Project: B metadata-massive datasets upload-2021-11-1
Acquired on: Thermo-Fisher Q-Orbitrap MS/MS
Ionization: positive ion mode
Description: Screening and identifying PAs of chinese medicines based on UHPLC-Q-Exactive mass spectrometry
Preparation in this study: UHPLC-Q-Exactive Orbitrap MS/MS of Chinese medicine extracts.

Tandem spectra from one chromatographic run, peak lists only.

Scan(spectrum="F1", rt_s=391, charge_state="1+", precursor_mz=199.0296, x=np.array([55.0551, 55.9353, 60.9874, 69.0707, 71.9300, 72.9379, 78.9978, 90.9484, 97.0082, 106.9924, 125.0029, 146.9616, 153.9563, 180.1219]), intensity=np.array([404, 1130, 408, 1016, 276, 1005, 1910, 307, 9999, 455, 4995, 365, 232, 229]))

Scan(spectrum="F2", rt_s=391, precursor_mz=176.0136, x=np.array([60.9869, 65.0389, 78.9978, 97.0082, 106.9924, 120.0242, 125.0029, 148.0186, 149.0237, 176.0141]), intensity=np.array([329, 204, 1510, 9999, 360, 381, 4370, 235, 300, 255]))

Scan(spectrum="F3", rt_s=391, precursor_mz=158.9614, x=np.array([55.9350, 60.9871, 67.0548, 71.0495, 72.9374, 78.9978, 97.0082, 125.0029]), intensity=np.array([217, 202, 416, 485, 497, 1236, 9999, 2785]))

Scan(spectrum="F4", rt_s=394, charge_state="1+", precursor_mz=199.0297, x=np.array([55.0552, 55.9353, 69.0707, 71.9302, 72.9380, 78.9978, 90.9484, 97.0083, 106.9928, 108.9588, 125.0030, 125.9614, 146.9616, 153.9560]), intensity=np.array([441, 2734, 917, 779, 2098, 1357, 923, 9999, 334, 334, 3459, 330, 664, 414]))

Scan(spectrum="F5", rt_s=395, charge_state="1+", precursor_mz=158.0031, x=np.array([55.0547, 56.9652, 60.9869, 78.9978, 97.0083, 120.0241, 125.0030]), intensity=np.array([313, 333, 402, 1302, 9999, 300, 2842]))

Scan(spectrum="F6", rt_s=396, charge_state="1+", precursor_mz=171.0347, x=np.array([55.0551, 60.9874, 68.9529, 71.9301, 72.0451, 72.9378, 78.9977, 92.0501, 93.0580, 97.0082, 120.0241, 125.9613, 148.0189, 148.9770]), intensity=np.array([727, 485, 516, 1496, 797, 699, 1140, 477, 1847, 9999, 1224, 986, 983, 909]))

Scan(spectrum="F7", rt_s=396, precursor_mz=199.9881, x=np.array([55.0547, 55.9353, 69.0707, 71.9300, 72.9379, 78.9977, 90.9483, 97.0082, 106.9925, 125.0028, 125.9616, 128.9510, 146.9614, 153.9563]), intensity=np.array([454, 2822, 1593, 394, 1701, 1701, 826, 9999, 554, 5869, 374, 336, 1172, 579]))

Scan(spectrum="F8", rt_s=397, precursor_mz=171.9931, x=np.array([55.0551, 60.9869, 68.9529, 71.9301, 72.0452, 72.9380, 78.9978, 89.9406, 97.0082, 107.9509, 120.0238, 125.9613, 148.0189, 148.9771]), intensity=np.array([649, 450, 2727, 2448, 715, 1195, 1296, 671, 9999, 1089, 1567, 2610, 1143, 1981]))

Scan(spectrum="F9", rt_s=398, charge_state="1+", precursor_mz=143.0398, x=np.array([56.9656, 60.9873, 70.0659, 78.9977, 97.0082, 98.0606, 120.0240]), intensity=np.array([335, 690, 350, 1891, 9999, 671, 2673]))

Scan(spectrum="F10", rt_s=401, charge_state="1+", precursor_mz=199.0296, x=np.array([55.0551, 55.9353, 60.9874, 69.0707, 71.9301, 72.9379, 78.9978, 90.9485, 97.0082, 106.9923, 125.0029, 125.9612, 146.9613]), intensity=np.array([326, 1296, 328, 987, 333, 962, 1752, 354, 9999, 460, 4060, 206, 347]))

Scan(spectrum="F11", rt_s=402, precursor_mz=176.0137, x=np.array([60.9873, 65.0392, 78.9978, 97.0083, 106.9924, 120.0243, 125.0030, 148.0195, 149.0239, 176.0145]), intensity=np.array([405, 211, 1343, 9999, 482, 303, 4721, 265, 343, 233]))

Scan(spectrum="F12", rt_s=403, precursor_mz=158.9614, x=np.array([55.9350, 72.9376, 78.9978, 97.0083, 125.0030]), intensity=np.array([234, 243, 1420, 9999, 2829]))

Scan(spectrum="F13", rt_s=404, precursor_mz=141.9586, x=np.array([55.0547, 56.9657, 60.9873, 78.9978, 95.0857, 97.0082, 98.0607, 120.0240]), intensity=np.array([229, 1394, 509, 1745, 231, 9999, 471, 3481]))

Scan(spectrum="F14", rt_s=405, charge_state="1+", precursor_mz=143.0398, x=np.array([55.0552, 56.9652, 60.9873, 69.0344, 70.0660, 78.9978, 97.0082, 98.0606, 120.0241]), intensity=np.array([220, 220, 584, 233, 358, 1535, 9999, 538, 2269]))

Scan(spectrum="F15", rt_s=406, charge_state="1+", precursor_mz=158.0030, x=np.array([55.0547, 56.9657, 60.9870, 69.0702, 78.9978, 97.0082, 120.0236, 125.0029]), intensity=np.array([314, 458, 288, 278, 1207, 9999, 316, 2639]))

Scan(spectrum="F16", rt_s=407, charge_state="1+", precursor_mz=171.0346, x=np.array([55.0552, 55.9353, 60.9874, 68.9529, 71.9302, 72.0452, 72.9378, 78.9978, 93.0580, 97.0083, 120.0240, 125.9614, 148.0187, 148.9774]), intensity=np.array([566, 416, 487, 663, 1415, 623, 961, 1402, 1821, 9999, 1338, 1089, 756, 684]))

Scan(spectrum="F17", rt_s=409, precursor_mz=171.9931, x=np.array([55.0552, 71.9302, 72.0451, 72.9380, 78.9978, 89.9405, 90.9035, 90.9486, 97.0083, 107.9512, 120.0241, 125.9615, 148.0188, 148.9774]), intensity=np.array([746, 3095, 739, 1512, 1461, 1040, 540, 640, 9999, 1082, 1393, 2221, 1454, 1864]))

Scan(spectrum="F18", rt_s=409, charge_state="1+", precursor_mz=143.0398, x=np.array([55.0551, 56.9657, 60.9873, 69.0343, 70.0659, 78.9977, 97.0082, 98.0606, 120.0240]), intensity=np.array([202, 370, 695, 201, 305, 1763, 9999, 648, 3069]))

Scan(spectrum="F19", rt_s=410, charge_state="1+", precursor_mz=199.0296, x=np.array([55.0550, 55.9353, 69.0707, 71.9301, 72.9379, 78.9977, 90.9483, 97.0082, 106.9923, 125.0028, 125.9614, 128.9512, 146.9613, 153.9559]), intensity=np.array([422, 3044, 1083, 665, 2032, 1247, 1074, 9999, 423, 4052, 543, 355, 921, 407]))

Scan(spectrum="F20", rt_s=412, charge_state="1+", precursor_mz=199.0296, x=np.array([55.0551, 55.9352, 60.9873, 69.0707, 71.9301, 72.9379, 78.9977, 90.9483, 97.0082, 106.9924, 120.0241, 125.0028, 146.9614, 153.9557]), intensity=np.array([315, 865, 407, 837, 241, 763, 1543, 285, 9999, 485, 245, 5087, 343, 212]))

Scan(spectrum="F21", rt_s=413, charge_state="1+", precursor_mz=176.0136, x=np.array([60.9869, 78.9977, 97.0082, 120.0241, 125.0028, 148.0187, 149.0234]), intensity=np.array([265, 1277, 9999, 334, 3584, 242, 327]))

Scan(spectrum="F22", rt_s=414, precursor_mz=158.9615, x=np.array([55.9350, 60.9871, 67.0549, 71.0495, 72.9379, 78.9979, 95.0859, 97.0083, 125.0030]), intensity=np.array([220, 206, 231, 549, 345, 1484, 289, 9999, 3086]))

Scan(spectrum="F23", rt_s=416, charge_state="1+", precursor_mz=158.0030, x=np.array([55.0547, 56.9653, 60.9869, 71.0497, 78.9976, 97.0082, 125.0028]), intensity=np.array([373, 294, 521, 217, 1405, 9999, 2590]))

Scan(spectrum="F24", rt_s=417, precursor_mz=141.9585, x=np.array([55.0547, 56.9656, 60.9873, 78.9978, 88.0239, 97.0082, 98.0606, 120.0240]), intensity=np.array([256, 507, 576, 1731, 268, 9999, 378, 2768]))

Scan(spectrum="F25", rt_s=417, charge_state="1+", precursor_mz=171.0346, x=np.array([55.0551, 55.9352, 68.9529, 71.9301, 72.0452, 72.9379, 78.9978, 92.0502, 93.0580, 97.0082, 120.0240, 125.9613, 148.0188, 148.9772]), intensity=np.array([699, 465, 2119, 1517, 566, 932, 1387, 462, 2005, 9999, 1132, 1180, 897, 922]))

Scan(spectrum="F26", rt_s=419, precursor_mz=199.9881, x=np.array([55.0551, 55.9352, 69.0706, 71.9301, 72.9379, 78.9977, 90.9483, 97.0082, 106.9924, 125.0028, 125.9613, 128.9509, 146.9614, 153.9561]), intensity=np.array([518, 2514, 1455, 576, 1786, 1551, 775, 9999, 521, 6059, 360, 448, 1160, 569]))

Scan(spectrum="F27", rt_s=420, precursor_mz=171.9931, x=np.array([60.9869, 71.9302, 72.0451, 72.9379, 78.9979, 89.9406, 90.9039, 90.9486, 97.0083, 107.9510, 120.0239, 125.9614, 148.0188, 148.9774]), intensity=np.array([632, 3027, 689, 1778, 1215, 620, 617, 570, 9999, 735, 1435, 2179, 1080, 1891]))

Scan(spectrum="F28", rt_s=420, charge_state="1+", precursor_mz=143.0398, x=np.array([56.9657, 60.9873, 70.0659, 78.9978, 97.0082, 98.0607, 120.0240]), intensity=np.array([312, 661, 303, 1759, 9999, 557, 2771]))

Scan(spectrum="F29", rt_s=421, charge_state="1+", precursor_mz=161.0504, x=np.array([60.9870, 72.0810, 72.9374, 78.9973, 84.9601, 91.0545, 91.8580, 97.0083, 105.0701, 114.9713, 120.0235, 138.0344, 139.0296, 161.0499]), intensity=np.array([489, 232, 267, 1266, 244, 323, 770, 6103, 293, 291, 308, 9999, 1055, 386]))

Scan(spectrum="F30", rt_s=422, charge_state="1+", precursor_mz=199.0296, x=np.array([55.0551, 55.9353, 60.9873, 69.0706, 71.9295, 72.9379, 78.9978, 90.9485, 97.0082, 106.9924, 120.0239, 125.0029, 146.9618, 153.9565]), intensity=np.array([393, 1244, 374, 1138, 234, 1047, 1789, 328, 9999, 473, 240, 4660, 392, 308]))

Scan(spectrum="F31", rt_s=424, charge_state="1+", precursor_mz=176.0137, x=np.array([60.9874, 65.0390, 78.9978, 97.0082, 106.9922, 120.0241, 125.0029, 149.0238]), intensity=np.array([348, 205, 1285, 9999, 215, 356, 3503, 213]))

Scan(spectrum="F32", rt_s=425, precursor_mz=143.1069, x=np.array([55.0551, 56.9656, 60.9873, 70.0659, 78.9977, 88.0238, 97.0082, 98.0606, 120.0240]), intensity=np.array([218, 1126, 692, 392, 1684, 263, 9999, 837, 3664]))

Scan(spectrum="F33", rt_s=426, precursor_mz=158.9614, x=np.array([55.9351, 60.9869, 67.0548, 71.0495, 72.9378, 78.9977, 97.0083, 120.0241, 125.0029]), intensity=np.array([231, 246, 369, 504, 206, 1193, 9999, 388, 2966]))

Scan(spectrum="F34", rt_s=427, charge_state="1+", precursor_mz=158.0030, x=np.array([55.0547, 56.9652, 60.9870, 78.9978, 97.0082, 120.0239, 125.0029]), intensity=np.array([314, 436, 294, 1208, 9999, 301, 2741]))

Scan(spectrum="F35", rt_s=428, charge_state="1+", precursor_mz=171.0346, x=np.array([55.0550, 60.9873, 68.9528, 71.9301, 72.0452, 72.9379, 78.9977, 89.9407, 93.0581, 97.0082, 120.0241, 125.9613, 148.0186, 148.9773]), intensity=np.array([522, 563, 591, 1374, 564, 737, 1505, 404, 1753, 9999, 1360, 1009, 914, 701]))

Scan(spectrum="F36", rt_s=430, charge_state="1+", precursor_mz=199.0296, x=np.array([55.0552, 55.9353, 60.9874, 69.0707, 71.9301, 72.9379, 78.9978, 90.9484, 97.0082, 106.9923, 125.0029, 125.9614, 146.9616, 153.9559]), intensity=np.array([323, 2141, 293, 908, 503, 1824, 1257, 860, 9999, 300, 3603, 335, 512, 276]))

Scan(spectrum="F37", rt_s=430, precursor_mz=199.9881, x=np.array([55.0551, 55.9353, 69.0707, 71.9301, 72.9379, 78.9978, 90.9484, 97.0083, 106.9925, 125.0029, 125.9614, 146.9614, 153.9561, 176.0138]), intensity=np.array([452, 2372, 1324, 547, 1485, 1272, 630, 9999, 560, 6059, 392, 945, 580, 430]))

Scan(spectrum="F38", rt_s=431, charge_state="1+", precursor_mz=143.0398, x=np.array([56.9657, 60.9873, 70.0659, 78.9977, 97.0082, 98.0607, 120.0240]), intensity=np.array([324, 678, 306, 1817, 9999, 665, 3022]))

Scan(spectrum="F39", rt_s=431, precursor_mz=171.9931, x=np.array([55.0551, 68.9528, 71.9301, 72.0451, 72.9379, 78.9978, 89.9405, 97.0082, 98.0604, 107.9509, 120.0240, 125.9613, 148.0187, 148.9774]), intensity=np.array([680, 721, 2737, 945, 1627, 1406, 867, 9999, 723, 992, 1518, 2588, 1094, 1926]))

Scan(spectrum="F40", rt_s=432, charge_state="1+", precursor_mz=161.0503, x=np.array([55.0549, 60.9870, 72.0813, 78.9973, 91.0546, 97.0082, 105.0704, 117.0709, 119.0863, 133.0651, 138.0345, 139.0295, 161.0501]), intensity=np.array([225, 254, 435, 1142, 512, 5497, 458, 275, 235, 280, 9999, 1134, 322]))

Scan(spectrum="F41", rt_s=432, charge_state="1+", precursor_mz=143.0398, x=np.array([56.9656, 60.9874, 70.0659, 78.9978, 97.0083, 98.0607, 120.0240]), intensity=np.array([249, 574, 321, 1615, 9999, 537, 2102]))

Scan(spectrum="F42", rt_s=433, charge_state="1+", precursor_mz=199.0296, x=np.array([55.0551, 55.9353, 60.9873, 69.0707, 71.9300, 72.9379, 78.9978, 90.9483, 97.0082, 106.9925, 120.0241, 125.0029, 146.9614, 148.0187]), intensity=np.array([343, 1116, 267, 977, 247, 733, 1329, 355, 9999, 491, 269, 4978, 364, 250]))

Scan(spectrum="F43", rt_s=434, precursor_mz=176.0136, x=np.array([60.9869, 78.9977, 97.0082, 106.9922, 120.0240, 125.0029, 148.0182, 149.0233, 176.0138]), intensity=np.array([315, 1244, 9999, 320, 394, 4436, 254, 291, 234]))

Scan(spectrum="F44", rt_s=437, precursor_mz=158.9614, x=np.array([55.9349, 71.0495, 78.9975, 81.0701, 95.0854, 97.0081, 120.0240, 125.0027]), intensity=np.array([255, 255, 1190, 227, 229, 9999, 480, 2573]))

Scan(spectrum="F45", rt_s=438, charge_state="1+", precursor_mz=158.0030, x=np.array([55.0547, 56.9652, 60.9869, 69.0704, 78.9977, 97.0082, 106.9920, 120.0237, 125.0028]), intensity=np.array([308, 482, 307, 254, 1256, 9999, 299, 372, 2890]))

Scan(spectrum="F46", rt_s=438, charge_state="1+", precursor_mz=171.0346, x=np.array([55.0547, 60.9873, 68.9529, 71.9301, 72.0453, 72.9379, 78.9978, 92.0504, 93.0580, 97.0082, 120.0241, 125.9613, 148.0188, 148.9773]), intensity=np.array([657, 588, 3652, 1440, 688, 952, 1628, 357, 1836, 9999, 1077, 882, 965, 643]))

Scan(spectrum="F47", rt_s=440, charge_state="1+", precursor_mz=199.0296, x=np.array([55.0551, 55.9353, 69.0707, 71.9301, 72.9379, 78.9978, 90.9483, 97.0082, 106.9924, 108.9586, 125.0029, 125.9615, 146.9617, 153.9565]), intensity=np.array([475, 2531, 1006, 635, 1935, 1343, 868, 9999, 427, 277, 3659, 365, 641, 283]))

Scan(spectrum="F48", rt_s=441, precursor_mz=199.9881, x=np.array([55.0551, 55.9353, 69.0707, 71.9301, 72.9379, 78.9978, 90.9483, 97.0082, 106.9925, 125.0029, 125.9612, 128.9510, 146.9616, 153.9561]), intensity=np.array([372, 2304, 1277, 436, 1518, 1466, 619, 9999, 468, 5449, 391, 337, 1008, 381]))

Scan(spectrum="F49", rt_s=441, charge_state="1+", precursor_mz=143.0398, x=np.array([56.9656, 60.9873, 70.0659, 78.9977, 79.0185, 88.0238, 97.0082, 98.0606, 120.0239]), intensity=np.array([446, 743, 361, 1977, 222, 333, 9999, 768, 3264]))

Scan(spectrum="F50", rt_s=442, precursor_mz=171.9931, x=np.array([55.0550, 60.9872, 68.9524, 71.9300, 72.0452, 72.9378, 78.9977, 89.9404, 97.0082, 107.9508, 120.0241, 125.9613, 148.0186, 148.9772]), intensity=np.array([696, 577, 498, 3130, 725, 1329, 1405, 793, 9999, 879, 1560, 2571, 1160, 1920]))

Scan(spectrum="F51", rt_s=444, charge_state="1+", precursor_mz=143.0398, x=np.array([55.0551, 56.9657, 60.9873, 69.0343, 70.0660, 78.9978, 97.0083, 98.0607, 120.0240]), intensity=np.array([260, 373, 492, 214, 309, 1650, 9999, 579, 2475]))

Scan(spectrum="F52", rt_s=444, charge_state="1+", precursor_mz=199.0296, x=np.array([55.0551, 55.9353, 60.9873, 69.0707, 71.9300, 72.9379, 78.9977, 90.9484, 97.0082, 106.9924, 120.0240, 125.0029, 146.9617, 176.0134]), intensity=np.array([323, 967, 356, 900, 248, 798, 1449, 284, 9999, 465, 249, 4826, 345, 244]))

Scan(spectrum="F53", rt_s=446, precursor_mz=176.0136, x=np.array([60.9868, 78.9978, 97.0082, 106.9923, 120.0239, 125.0029, 148.0185, 149.0237, 176.0136]), intensity=np.array([308, 1379, 9999, 558, 314, 4834, 225, 330, 270]))

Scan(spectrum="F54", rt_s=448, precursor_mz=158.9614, x=np.array([55.9349, 67.0545, 71.0495, 78.9978, 97.0082, 125.0028]), intensity=np.array([209, 538, 238, 1080, 9999, 2158]))

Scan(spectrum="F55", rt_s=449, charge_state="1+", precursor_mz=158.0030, x=np.array([55.0547, 56.9653, 60.9869, 69.0702, 78.9978, 97.0082, 125.0029]), intensity=np.array([307, 472, 390, 311, 1659, 9999, 2571]))

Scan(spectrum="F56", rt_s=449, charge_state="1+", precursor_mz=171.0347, x=np.array([55.0551, 60.9873, 68.9529, 71.9301, 72.0451, 72.9379, 78.9977, 92.0503, 93.0579, 97.0082, 120.0239, 125.9614, 148.0186, 148.9772]), intensity=np.array([514, 482, 485, 1506, 797, 950, 1373, 490, 1737, 9999, 1257, 997, 1003, 726]))

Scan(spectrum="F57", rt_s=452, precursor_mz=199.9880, x=np.array([55.0551, 55.9353, 69.0707, 71.9301, 72.9379, 78.9978, 90.9484, 97.0082, 106.9924, 125.0029, 125.9614, 146.9617, 153.9561, 176.0135]), intensity=np.array([557, 2536, 1626, 555, 1698, 1339, 710, 9999, 597, 6274, 500, 1130, 565, 481]))

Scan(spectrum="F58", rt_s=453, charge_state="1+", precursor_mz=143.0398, x=np.array([56.9657, 60.9873, 70.0660, 78.9978, 79.0186, 88.0238, 97.0082, 98.0606, 120.0240]), intensity=np.array([1003, 746, 323, 1960, 413, 904, 9999, 850, 3227]))

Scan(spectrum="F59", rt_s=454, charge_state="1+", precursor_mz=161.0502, x=np.array([56.9429, 60.9871, 72.0814, 78.9978, 91.0548, 97.0082, 105.0702, 114.9715, 115.0543, 120.0242, 128.0622, 138.0344, 139.0296]), intensity=np.array([204, 953, 374, 1554, 431, 6835, 893, 265, 314, 252, 257, 9999, 1059]))

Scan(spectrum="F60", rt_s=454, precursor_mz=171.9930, x=np.array([55.0547, 68.9529, 71.9301, 72.0452, 72.9379, 78.9978, 89.9406, 90.9035, 97.0082, 107.9511, 120.0240, 125.9613, 148.0186, 148.9772]), intensity=np.array([471, 506, 2379, 640, 1404, 1195, 547, 452, 9999, 913, 1478, 1775, 1350, 1665]))

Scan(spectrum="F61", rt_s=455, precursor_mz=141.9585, x=np.array([55.0547, 56.9656, 60.9874, 67.0546, 70.0654, 78.9978, 97.0083, 98.0606, 120.0241]), intensity=np.array([205, 350, 608, 202, 217, 1626, 9999, 424, 3735]))

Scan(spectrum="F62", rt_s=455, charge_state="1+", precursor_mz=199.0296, x=np.array([55.0551, 55.9353, 60.9873, 69.0707, 71.9300, 72.9379, 78.9978, 90.9484, 97.0082, 106.9924, 120.0240, 125.0029, 146.9614]), intensity=np.array([368, 1000, 314, 1024, 258, 803, 1465, 379, 9999, 462, 251, 5200, 428]))

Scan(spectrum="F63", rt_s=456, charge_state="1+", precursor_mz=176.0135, x=np.array([60.9870, 78.9977, 97.0082, 106.9923, 120.0240, 125.0029, 148.0189]), intensity=np.array([247, 1155, 9999, 271, 383, 3137, 249]))

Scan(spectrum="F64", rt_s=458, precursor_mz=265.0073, x=np.array([55.9350, 67.0546, 78.9977, 81.0703, 91.0546, 97.0082, 111.0238, 125.0029, 134.0395, 139.0185, 148.0192, 162.0342, 225.0431, 227.0215]), intensity=np.array([404, 435, 1763, 1165, 424, 9999, 5527, 2311, 432, 1125, 2014, 3061, 429, 423]))

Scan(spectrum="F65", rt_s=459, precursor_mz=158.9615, x=np.array([67.0546, 71.0495, 78.9976, 95.0857, 97.0082, 125.0028]), intensity=np.array([210, 624, 1313, 428, 9999, 3171]))

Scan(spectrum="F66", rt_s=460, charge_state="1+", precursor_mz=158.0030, x=np.array([55.0548, 56.9657, 60.9870, 69.0705, 72.9375, 78.9977, 97.0082, 120.0239, 125.0028]), intensity=np.array([270, 647, 293, 265, 272, 1161, 9999, 275, 2712]))

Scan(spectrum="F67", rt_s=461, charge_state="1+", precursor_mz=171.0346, x=np.array([55.0550, 60.9873, 68.9529, 71.9301, 72.0450, 72.9379, 78.9977, 92.0500, 93.0580, 97.0082, 120.0240, 125.9613, 148.0188, 148.9776]), intensity=np.array([497, 588, 489, 1356, 464, 839, 1147, 377, 1647, 9999, 1409, 899, 821, 592]))

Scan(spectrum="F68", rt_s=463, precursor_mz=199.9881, x=np.array([55.0551, 55.9353, 69.0707, 71.9301, 72.9380, 78.9978, 90.9484, 97.0082, 106.9924, 125.0029, 125.9614, 128.9510, 146.9616, 153.9562]), intensity=np.array([492, 2435, 1232, 520, 1504, 1504, 674, 9999, 501, 4663, 289, 330, 899, 367]))

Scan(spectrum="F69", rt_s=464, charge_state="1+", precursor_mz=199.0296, x=np.array([55.0551, 55.9353, 60.9874, 69.0706, 71.9301, 72.9379, 78.9977, 90.9483, 97.0082, 106.9926, 125.0029, 125.9613, 146.9615, 153.9558]), intensity=np.array([415, 2732, 344, 1044, 647, 2088, 1442, 921, 9999, 447, 4299, 468, 895, 366]))

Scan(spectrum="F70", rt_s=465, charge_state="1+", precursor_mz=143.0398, x=np.array([56.9657, 60.9873, 70.0660, 78.9978, 88.0239, 97.0082, 98.0607, 120.0240]), intensity=np.array([728, 731, 285, 2065, 247, 9999, 568, 2976]))

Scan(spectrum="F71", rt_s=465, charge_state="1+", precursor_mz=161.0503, x=np.array([60.9872, 72.0812, 78.9978, 81.0707, 91.0547, 97.0082, 105.0704, 114.9715, 115.0543, 117.0702, 138.0344, 139.0295, 161.0506]), intensity=np.array([459, 263, 1471, 209, 660, 5810, 391, 219, 334, 214, 9999, 755, 399]))

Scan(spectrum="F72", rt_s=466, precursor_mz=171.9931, x=np.array([60.9874, 68.9528, 71.9301, 72.0452, 72.9379, 78.9978, 89.9405, 97.0082, 107.9509, 120.0240, 125.9614, 144.0810, 148.0190, 148.9774]), intensity=np.array([539, 511, 2275, 605, 1174, 1041, 681, 9999, 903, 1479, 2037, 894, 1356, 1736]))

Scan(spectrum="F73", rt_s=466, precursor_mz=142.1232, x=np.array([55.0551, 56.9657, 60.9874, 70.0659, 78.9978, 88.0238, 97.0083, 98.0607, 120.0241]), intensity=np.array([269, 547, 756, 334, 1926, 348, 9999, 854, 3723]))

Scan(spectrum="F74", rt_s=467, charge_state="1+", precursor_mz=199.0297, x=np.array([55.0551, 55.9353, 60.9873, 69.0707, 72.9379, 78.9978, 90.9483, 97.0083, 106.9925, 120.0239, 125.0030, 146.9616, 148.0187, 176.0139]), intensity=np.array([377, 1122, 271, 1028, 742, 1367, 339, 9999, 437, 248, 5122, 366, 205, 247]))

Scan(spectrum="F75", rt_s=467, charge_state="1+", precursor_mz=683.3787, x=np.array([55.0547, 67.0552, 68.0498, 70.0660, 82.0659, 84.0816, 95.0859, 96.0810, 124.1122, 142.1230, 143.1266, 286.2019, 287.2053, 288.2074]), intensity=np.array([253, 371, 428, 759, 1402, 1601, 303, 331, 435, 9999, 2663, 3764, 2510, 508]))

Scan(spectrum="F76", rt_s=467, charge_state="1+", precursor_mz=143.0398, x=np.array([55.0551, 56.9657, 60.9873, 69.0344, 70.0660, 78.9978, 97.0083, 98.0607, 120.0241]), intensity=np.array([233, 769, 568, 212, 315, 1506, 9999, 550, 2695]))

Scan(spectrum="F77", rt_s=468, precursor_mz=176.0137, x=np.array([60.9873, 78.9978, 97.0083, 106.9928, 120.0245, 125.0030, 149.0237, 176.0141]), intensity=np.array([369, 1592, 9999, 516, 347, 4819, 224, 233]))

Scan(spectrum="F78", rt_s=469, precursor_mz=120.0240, x=np.array([53.0393, 59.0693, 59.0727, 60.0451, 60.9871, 65.0393, 78.9976, 80.0503, 91.0551, 92.0497, 93.0704, 97.0083, 120.0240]), intensity=np.array([373, 492, 224, 305, 330, 464, 1658, 367, 1990, 345, 288, 9999, 2905]))

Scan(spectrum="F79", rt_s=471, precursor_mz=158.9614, x=np.array([67.0548, 71.0497, 72.9376, 78.9978, 95.0857, 97.0083, 125.0029]), intensity=np.array([403, 225, 627, 1387, 551, 9999, 4150]))

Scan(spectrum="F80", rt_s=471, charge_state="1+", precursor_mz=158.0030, x=np.array([55.0548, 56.9652, 60.9869, 69.0704, 78.9978, 97.0082, 125.0029]), intensity=np.array([267, 453, 365, 236, 1159, 9999, 2641]))

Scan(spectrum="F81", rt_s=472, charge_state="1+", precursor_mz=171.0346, x=np.array([55.0551, 55.9349, 60.9873, 65.0390, 71.9301, 72.0452, 72.9378, 78.9977, 93.0579, 97.0082, 120.0241, 125.9616, 148.0188, 148.9774]), intensity=np.array([522, 335, 646, 310, 1249, 593, 572, 1213, 1653, 9999, 1418, 1027, 1070, 691]))

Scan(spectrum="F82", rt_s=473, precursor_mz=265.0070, x=np.array([55.9351, 78.9973, 81.0704, 97.0082, 111.0238, 120.0241, 125.0030, 134.0397, 139.0185, 146.9615, 148.0188, 162.0346, 225.0433, 227.0221]), intensity=np.array([419, 1496, 1029, 9999, 5537, 504, 1797, 516, 1356, 1169, 2597, 3830, 553, 417]))

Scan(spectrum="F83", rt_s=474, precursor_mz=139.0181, x=np.array([55.0548, 56.9656, 67.0546, 69.0339, 80.9456, 81.0702, 82.0658, 83.0495, 93.0452, 95.0497, 96.0445, 98.9847, 116.9665, 121.0401]), intensity=np.array([397, 9999, 352, 361, 366, 362, 2164, 460, 406, 363, 454, 342, 2074, 379]))

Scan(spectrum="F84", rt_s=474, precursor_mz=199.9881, x=np.array([55.0551, 55.9353, 69.0707, 71.9301, 72.9380, 78.9978, 90.9484, 97.0083, 106.9924, 125.0030, 125.9615, 128.9512, 146.9617, 153.9561]), intensity=np.array([434, 2459, 1295, 495, 1604, 1317, 732, 9999, 427, 5146, 439, 326, 1106, 438]))

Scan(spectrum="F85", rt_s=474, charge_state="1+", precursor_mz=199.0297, x=np.array([55.0551, 55.9353, 60.9874, 69.0708, 71.9302, 72.9380, 78.9978, 90.9485, 97.0083, 106.9926, 125.0030, 125.9613, 146.9616, 153.9564]), intensity=np.array([363, 2491, 311, 959, 610, 1899, 1319, 748, 9999, 383, 4926, 454, 850, 447]))

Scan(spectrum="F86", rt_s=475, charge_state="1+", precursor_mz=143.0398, x=np.array([56.9657, 60.9873, 69.0343, 70.0659, 78.9978, 97.0082, 98.0606, 120.0240]), intensity=np.array([806, 922, 232, 337, 2276, 9999, 773, 2993]))

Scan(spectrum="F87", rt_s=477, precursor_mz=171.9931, x=np.array([55.0547, 60.9873, 68.9529, 71.9301, 72.0453, 72.9379, 78.9977, 89.9401, 97.0082, 107.9509, 120.0241, 125.9613, 148.0187, 148.9771]), intensity=np.array([574, 580, 518, 2314, 707, 1205, 1429, 446, 9999, 754, 1382, 1794, 782, 1459]))

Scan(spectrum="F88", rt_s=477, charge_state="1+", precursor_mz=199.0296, x=np.array([55.0551, 55.9352, 60.9873, 69.0707, 71.9301, 72.9379, 78.9977, 90.9483, 97.0082, 106.9924, 120.0242, 125.0028, 146.9615]), intensity=np.array([346, 856, 289, 770, 218, 760, 1896, 280, 9999, 461, 227, 4836, 202]))

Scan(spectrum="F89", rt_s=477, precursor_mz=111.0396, x=np.array([53.0028, 55.0547, 55.9352, 56.9652, 69.0707, 71.9296, 72.9379, 87.0047, 89.9404, 90.9483, 96.0099, 99.9486, 108.9587]), intensity=np.array([399, 1127, 1385, 586, 2145, 382, 9999, 7240, 215, 4306, 2181, 882, 3615]))

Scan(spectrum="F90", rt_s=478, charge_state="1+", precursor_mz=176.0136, x=np.array([60.9870, 65.0391, 78.9978, 91.0549, 97.0083, 120.0239, 125.0030]), intensity=np.array([320, 291, 1241, 201, 9999, 276, 2820]))

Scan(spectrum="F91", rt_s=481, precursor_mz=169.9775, x=np.array([55.0549, 55.9353, 60.9870, 65.0393, 67.0551, 69.0704, 78.9978, 81.0706, 92.0501, 93.0580, 97.0083, 120.0242, 146.9617, 148.0190]), intensity=np.array([208, 1352, 454, 685, 700, 209, 1012, 643, 1566, 5683, 9999, 1564, 697, 1149]))
